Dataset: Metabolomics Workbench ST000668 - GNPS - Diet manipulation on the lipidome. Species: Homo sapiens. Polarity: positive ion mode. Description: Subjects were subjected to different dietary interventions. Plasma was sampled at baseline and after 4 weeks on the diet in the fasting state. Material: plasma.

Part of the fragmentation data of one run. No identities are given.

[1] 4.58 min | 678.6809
303.3036:97 304.3064:92 321.3156:168 322.3174:187 338.3415:912 339.3445:999 340.3482:125 341.3509:38 673.5204:44 676.6778:538 678.6852:104

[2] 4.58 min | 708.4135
88.1127:152 303.3049:65 304.3083:67 321.3134:133 322.3159:155 323.3212:33 338.3416:756 339.3444:999 340.3481:227 341.3487:78 621.3031:38 673.5273:76 676.6772:578 678.6779:182 708.4146:613

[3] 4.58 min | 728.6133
113.1331:36 149.0222:499 167.0322:125 279.1572:115 303.3049:65 304.3053:58 321.3145:112 322.3181:106 338.3397:718 339.3443:834 340.3468:216 341.3484:115 391.2827:784 621.2939:32 676.6746:751 678.6820:222 708.4112:999

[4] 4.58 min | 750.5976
149.0226:163 167.0332:61 279.1579:60 321.3155:35 322.3205:35 338.3409:199 339.3436:252 340.3481:78 391.2828:412 413.2654:999 676.6770:215 678.6873:92 708.4160:312 750.5953:123

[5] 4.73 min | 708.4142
88.1133:167 215.1424:10 223.0509:39 241.0609:9 271.2044:22 279.1136:39 297.1246:10 335.1764:22 397.0586:25 433.1508:18 453.1207:102 509.1832:198 565.2445:46 569.2411:8 621.3083:104 706.1498:7 708.4129:999

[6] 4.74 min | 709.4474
88.1131:999 89.1160:169 453.1211:34 509.1836:74 621.3097:89

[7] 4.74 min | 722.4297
102.1282:216 509.1833:37 565.2446:29 621.3077:502 708.4103:232 709.4150:778 722.4269:999

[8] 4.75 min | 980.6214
509.1835:44 621.3071:558 643.2893:947 708.4116:77 709.4144:293 722.4255:999 980.6233:346

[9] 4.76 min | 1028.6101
509.1824:33 565.2444:61 621.3074:999 638.3333:375 643.2893:442 709.4151:49 722.4260:194 980.6205:159 1028.6097:101

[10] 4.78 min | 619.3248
223.0515:118 271.2043:39 279.1118:90 335.1757:53 397.0600:36 453.1214:181 509.1825:600 565.2456:999 569.2393:79

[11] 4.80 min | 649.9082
455.1268:35 511.1913:110 512.1909:148 567.2546:49 568.2540:130 623.3163:59 624.3168:999 641.3432:135

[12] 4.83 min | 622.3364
215.1425:36 223.0516:151 224.0549:73 271.2055:67 272.2090:88 279.1146:125 280.1176:102 335.1770:99 336.1802:137 397.0594:33 398.0635:35 433.1539:34 434.1569:45 453.1219:138 454.1256:232 509.1850:312 510.1891:999 565.2473:105 566.2513:774 620.3254:35

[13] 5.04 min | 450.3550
59.0625:999 60.0646:112 60.0825:111 149.0229:85 415.3564:62 433.3347:41

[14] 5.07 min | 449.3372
59.0627:999 139.0731:71 149.0227:331 167.0323:105 191.0677:47 209.0791:57 279.1595:144 284.2931:51 307.2994:33 354.3728:392 391.2862:432 413.2666:765 436.3409:294 445.3638:217 449.3406:187

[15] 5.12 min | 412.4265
59.0627:999 367.3733:52 395.2980:41 395.3875:163 412.4229:464

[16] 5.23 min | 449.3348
59.0623:999 149.0231:530 167.0331:126 191.0689:44 209.0804:51 279.1595:94 391.2826:422 436.3418:537 449.3367:202

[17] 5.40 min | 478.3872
88.1131:999 336.1782:39 355.2332:33 361.0930:31 418.1600:108 433.3354:61 461.2955:30 478.3872:690

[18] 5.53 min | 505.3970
59.0623:122 431.3535:38 431.3787:56 469.3279:173 469.3636:999 505.3948:40

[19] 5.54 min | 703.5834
184.0732:629 185.0760:103 186.0781:34 469.3646:49 640.4708:57 654.4456:33 678.5007:31 678.5554:43 689.5591:999 699.5062:115 699.5390:128

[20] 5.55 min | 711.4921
59.0624:34 184.0729:464 185.0749:57 186.0772:37 528.4752:242 640.4650:36 652.4664:412 654.4416:35 678.5597:32 689.5595:605 699.4945:44 699.5328:117 703.5648:849 704.5206:999

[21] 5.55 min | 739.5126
540.4733:301 652.4675:59 664.4667:342 689.5594:35 703.5606:63 704.5201:40 711.5370:228 723.5405:999 739.5143:59

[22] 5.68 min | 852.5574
184.0727:229 727.5737:111 758.5645:118 766.5357:95 772.5450:139 774.5606:999 852.5527:102

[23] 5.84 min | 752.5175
184.0725:605 547.4732:35 569.4495:97 627.5330:105 689.5552:420 692.5170:77 693.4427:97 715.5714:822 727.5698:999 752.5177:998

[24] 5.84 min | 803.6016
184.0733:216 219.1741:185 220.1773:139 221.1803:34 780.5528:999 786.5305:43

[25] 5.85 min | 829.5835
184.0728:15 219.1738:134 220.1770:76 221.1803:19 620.4736:16 744.4626:18 778.5391:10 780.5510:338 786.5301:36 803.5532:329 829.5820:999

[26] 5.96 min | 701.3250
135.1136:105 139.0763:720 147.1160:145 149.1299:220 151.1429:111 151.1550:111 161.0955:152 163.1432:38 165.0533:77 165.0909:212 179.1118:80 184.0713:988 189.1306:165 203.1253:43 203.1404:85 227.1393:45 233.2204:137 243.2063:93 369.3092:58 369.3526:317 417.3751:612 445.3735:999

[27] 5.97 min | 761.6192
184.0723:135 542.4885:220 666.4802:308 703.5732:339 718.5362:55 725.5551:999 761.6176:46

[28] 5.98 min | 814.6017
184.0728:430 756.5509:413 806.5674:999 814.6017:104

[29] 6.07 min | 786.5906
184.0730:399 726.5586:74 780.5521:999 786.5847:704

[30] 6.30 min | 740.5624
184.0721:762 361.2729:37 556.5055:97 557.5131:23 599.5020:159 680.4988:110 717.5834:577 722.5109:105 722.5533:101 738.1943:25 740.5573:999

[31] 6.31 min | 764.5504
184.0721:144 579.5331:272 599.5014:45 623.5011:999 717.5852:94 739.5659:71 740.5554:244

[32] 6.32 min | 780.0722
184.0723:149 579.5321:999 751.5446:42 758.5648:71 759.5692:112 760.5694:68 768.5700:66

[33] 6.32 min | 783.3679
86.0974:31 124.9995:73 184.0723:999 184.8631:33 184.9593:61 185.0746:278 497.3394:31 781.0632:182

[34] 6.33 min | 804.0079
124.9993:41 184.0726:999 185.0750:193 621.4822:79 745.4721:83 782.5653:91 783.5681:810

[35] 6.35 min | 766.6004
184.0727:819 581.5384:31 625.5080:71 758.5668:999

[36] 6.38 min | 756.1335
184.0723:735 185.0749:46 186.0761:34 720.5501:999

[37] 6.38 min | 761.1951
184.0730:999 185.0758:306 186.0770:176 720.5521:281 756.5503:122

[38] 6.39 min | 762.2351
184.0725:999 185.0755:400 186.0768:306 187.0785:56 720.5557:39 760.5721:714

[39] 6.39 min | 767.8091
184.0728:527 185.0759:61 579.5320:113 758.5668:914 759.5710:999 760.5724:219 761.5763:367 762.5804:604

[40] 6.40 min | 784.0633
184.0731:999 185.0758:157 758.5657:106 759.5698:119

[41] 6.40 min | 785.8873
184.0730:999 185.0757:222 186.0771:104 783.5705:461

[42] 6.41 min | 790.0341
184.0723:162 185.0759:34 649.5158:63 785.5810:400 786.5850:999

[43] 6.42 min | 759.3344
86.0974:48 124.9997:114 184.0726:999 184.8501:35 184.8621:51 184.9592:88 185.0748:352 186.1299:35 496.3382:38 497.3416:44 757.1408:216 759.3256:36

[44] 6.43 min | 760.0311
124.9998:75 184.0728:999 185.0755:379 186.0774:47 757.1388:49

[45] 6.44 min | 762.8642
124.9998:35 184.0733:999 185.0760:344 186.0774:239 187.0802:50 759.5714:571 760.5745:325

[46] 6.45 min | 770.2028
184.0731:307 185.0766:31 580.5351:39 581.5392:66 758.5687:172 759.5710:189 760.5739:44 762.5816:999

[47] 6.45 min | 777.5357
184.0728:213 478.3277:42 502.3268:62 575.5019:31 580.5336:45 581.5383:98 597.4843:38 598.4900:35 721.4794:41 722.4772:45 758.5675:266 759.5724:242 760.5744:43 762.5802:395 770.5668:999

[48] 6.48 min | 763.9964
184.0726:73 313.2732:80 579.5330:181 599.5010:999 623.5013:172 740.5232:919

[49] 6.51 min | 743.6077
184.0726:292 575.5015:999 602.5195:163 716.5214:548 743.5989:638

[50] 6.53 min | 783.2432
184.0730:999 185.0758:134 758.5676:49 781.0569:43

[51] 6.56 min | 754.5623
184.0726:343 731.6039:999 754.5706:375
